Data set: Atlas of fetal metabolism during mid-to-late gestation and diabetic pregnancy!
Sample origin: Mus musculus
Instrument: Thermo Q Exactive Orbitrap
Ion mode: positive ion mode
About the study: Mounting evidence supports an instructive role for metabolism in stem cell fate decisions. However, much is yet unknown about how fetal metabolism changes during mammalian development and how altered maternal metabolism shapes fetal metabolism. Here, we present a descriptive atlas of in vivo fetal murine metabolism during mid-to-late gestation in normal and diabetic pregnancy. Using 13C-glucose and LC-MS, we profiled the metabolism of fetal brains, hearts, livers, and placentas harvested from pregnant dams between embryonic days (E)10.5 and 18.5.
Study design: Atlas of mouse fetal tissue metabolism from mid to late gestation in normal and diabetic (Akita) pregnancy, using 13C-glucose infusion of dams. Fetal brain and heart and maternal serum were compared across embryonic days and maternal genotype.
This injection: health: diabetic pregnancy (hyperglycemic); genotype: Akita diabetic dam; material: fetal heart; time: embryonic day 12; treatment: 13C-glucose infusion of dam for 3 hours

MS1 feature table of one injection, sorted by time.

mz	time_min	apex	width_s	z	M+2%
162.929	10.18	8.5e3	14	-	-
340.081	10.23	1.2e5	17	-	-
313.064	10.23	7.8e4	17	-	-
260.011	10.23	2.1e4	31	-	-
395.087	10.23	1.3e4	17	-	-
746.095	10.23	1.2e4	31	-	-
221.018	10.23	1.1e4	37	-	-
410.032	10.23	9.0e3	97	-	-
291.069	10.23	8.9e3	14	-	-
157.074	10.23	7.1e3	17	-	-
180.904	10.23	7.1e3	14	-	-
256.059	10.23	6.6e3	14	-	-
367.147	10.30	8.5e3	17	-	-
250.051	10.35	1.2e5	24	-	-
238.038	10.35	5.4e4	17	-	-
315.186	10.35	3.0e4	17	-	-
146.165	10.35	2.6e4	24	-	-
306.094	10.35	2.0e4	27	-	-
254.161	10.35	1.7e4	34	-	-
212.112	10.35	1.7e4	40	-	-
252.049	10.35	1.5e4	14	-	-
342.202	10.35	1.4e4	74	-	-
224.129	10.35	1.1e4	88	-	-
537.100	10.35	1.0e4	17	-	-
284.295	10.35	8.6e3	231	-	-
153.091	10.35	7.2e3	140	-	-
167.107	10.35	7.1e3	44	-	-
177.055	10.35	5.6e3	27	-	-
651.110	10.41	1.2e5	17	1	23
308.082	10.41	1.1e5	17	2	-
276.196	10.41	1.0e5	543	1	-
212.130	10.41	1.0e5	34	1	-
590.090	10.41	1.0e5	17	1	-
212.087	10.41	1.0e5	30	-	-
164.129	10.41	9.4e4	24	-	-
657.126	10.41	8.1e4	17	1	-
256.166	10.41	7.3e4	448	1	-
669.080	10.41	6.6e4	17	1	52
70.571	10.41	5.1e4	10	-	-
824.248	10.41	4.3e4	13	1	-
749.082	10.41	4.0e4	24	1	-
212.139	10.41	2.7e4	24	-	-
399.145	10.41	2.7e4	24	-	-
355.020	10.41	2.2e4	13	-	-
153.288	10.41	2.0e4	13	-	-
212.070	10.41	1.9e4	44	-	-
673.092	10.41	1.9e4	17	-	-
643.125	10.41	1.8e4	13	-	-
248.170	10.41	1.6e4	195	-	-
691.136	10.41	1.6e4	13	-	-
157.097	10.41	1.5e4	177	-	-
710.079	10.41	1.4e4	41	-	-
173.117	10.41	1.0e4	369	-	-
332.186	10.41	9.8e3	115	-	-
238.180	10.41	9.4e3	389	-	-
206.103	10.41	9.1e3	111	-	-
166.087	10.41	9.0e3	222	-	-
330.203	10.41	9.0e3	34	-	-
95.061	10.41	9.0e3	440	-	-
144.139	10.41	8.8e3	370	-	-
370.234	10.41	8.5e3	71	-	-
225.196	10.41	8.2e3	40	-	-
216.123	10.41	7.8e3	79	-	-
114.055	10.41	7.8e3	310	-	-
298.275	10.41	7.7e3	77	-	-
187.108	10.41	7.5e3	44	-	-
225.124	10.41	7.4e3	37	-	-
202.144	10.41	7.2e3	350	-	-
157.086	10.41	7.1e3	339	-	-
185.117	10.41	7.0e3	349	-	-
271.227	10.41	6.9e3	71	-	-
158.165	10.41	6.8e3	27	-	-
172.170	10.41	6.6e3	144	-	-
315.159	10.46	1.3e5	51	1	-
612.129	10.46	1.3e5	20	-	-
212.061	10.46	9.8e4	84	1	-
277.103	10.46	5.7e4	13	-	-
382.201	10.46	5.7e4	21	1	-
195.026	10.46	4.6e4	13	-	-
212.133	10.46	4.1e4	23	-	-
613.201	10.46	4.1e4	17	-	-
298.188	10.46	3.6e4	13	-	-
134.967	10.46	3.0e4	20	-	-
211.003	10.46	2.7e4	17	-	-
176.092	10.46	2.0e4	84	-	-
613.227	10.46	1.9e4	17	-	-
142.087	10.46	1.8e4	447	-	-
252.030	10.46	1.6e4	13	-	-
401.248	10.46	1.6e4	87	-	-
168.990	10.46	1.4e4	17	-	-
423.184	10.46	1.3e4	34	-	-
198.113	10.46	1.1e4	128	-	-
320.109	10.46	1.1e4	13	-	-
218.139	10.46	1.0e4	94	-	-
128.071	10.46	9.6e3	114	-	-
331.174	10.46	9.3e3	40	-	-
99.056	10.46	9.0e3	234	-	-
232.985	10.46	8.7e3	13	-	-
164.092	10.46	8.3e3	27	-	-
150.027	10.46	8.1e3	178	-	-
